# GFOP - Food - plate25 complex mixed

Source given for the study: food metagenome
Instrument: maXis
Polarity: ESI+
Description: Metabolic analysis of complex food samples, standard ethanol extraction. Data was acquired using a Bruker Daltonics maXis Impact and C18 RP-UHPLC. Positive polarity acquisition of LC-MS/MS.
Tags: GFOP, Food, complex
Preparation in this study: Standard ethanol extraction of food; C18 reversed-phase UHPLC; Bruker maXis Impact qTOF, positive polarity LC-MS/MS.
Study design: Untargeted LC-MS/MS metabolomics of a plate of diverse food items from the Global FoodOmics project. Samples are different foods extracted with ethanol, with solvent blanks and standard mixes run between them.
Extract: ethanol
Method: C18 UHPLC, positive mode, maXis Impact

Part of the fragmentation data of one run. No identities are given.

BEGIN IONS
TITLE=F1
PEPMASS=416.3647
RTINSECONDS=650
123.079 33
150.067 184
151.075 999
152.080 148
164.083 21
177.090 53
191.107 181
192.110 23
205.122 28
416.364 229
END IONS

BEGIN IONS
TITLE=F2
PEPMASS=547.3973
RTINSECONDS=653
159.114 56
243.157 177
256.263 89
265.139 77
274.250 144
298.346 68
409.332 143
437.362 205
459.346 55
547.396 999
END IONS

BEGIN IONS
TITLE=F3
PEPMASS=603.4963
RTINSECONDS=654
306.286 9
313.275 10
321.241 104
322.240 20
547.394 10
601.486 18
601.530 24
603.496 999
END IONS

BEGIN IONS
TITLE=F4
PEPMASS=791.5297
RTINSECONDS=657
184.074 98
511.291 79
535.289 84
536.294 27
599.505 20
615.498 49
789.561 30
791.527 999
END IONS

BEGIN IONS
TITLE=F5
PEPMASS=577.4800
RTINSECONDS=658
123.116 73
135.118 93
155.142 150
245.224 81
281.246 131
299.260 98
321.242 189
563.500 75
575.412 66
577.481 999
END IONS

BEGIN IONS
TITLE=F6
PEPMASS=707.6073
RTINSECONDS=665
331.263 41
704.554 35
705.519 42
705.582 109
707.607 999
END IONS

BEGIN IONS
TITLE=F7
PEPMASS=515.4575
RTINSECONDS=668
130.066 67
144.081 999
145.083 426
146.086 39
148.075 237
162.109 38
422.400 70
423.403 36
495.440 59
512.466 46
END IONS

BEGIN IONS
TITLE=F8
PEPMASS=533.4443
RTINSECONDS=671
281.297 7
282.281 33
318.790 13
336.799 8
381.802 17
426.795 11
471.792 11
531.383 17
531.487 122
533.445 999
END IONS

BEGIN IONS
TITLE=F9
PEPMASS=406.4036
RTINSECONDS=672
123.119 104
340.358 204
406.405 999
END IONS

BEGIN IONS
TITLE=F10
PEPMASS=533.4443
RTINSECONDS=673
282.278 203
299.304 57
318.798 88
336.802 76
363.786 58
408.782 63
426.798 133
489.803 67
531.485 154
533.444 999
END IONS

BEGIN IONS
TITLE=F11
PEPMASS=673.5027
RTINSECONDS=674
184.075 81
273.186 83
319.227 161
337.239 55
355.288 75
445.293 92
549.419 68
585.445 126
671.487 86
673.502 999
END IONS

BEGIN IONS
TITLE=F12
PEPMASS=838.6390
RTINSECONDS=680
658.570 5
838.638 999
END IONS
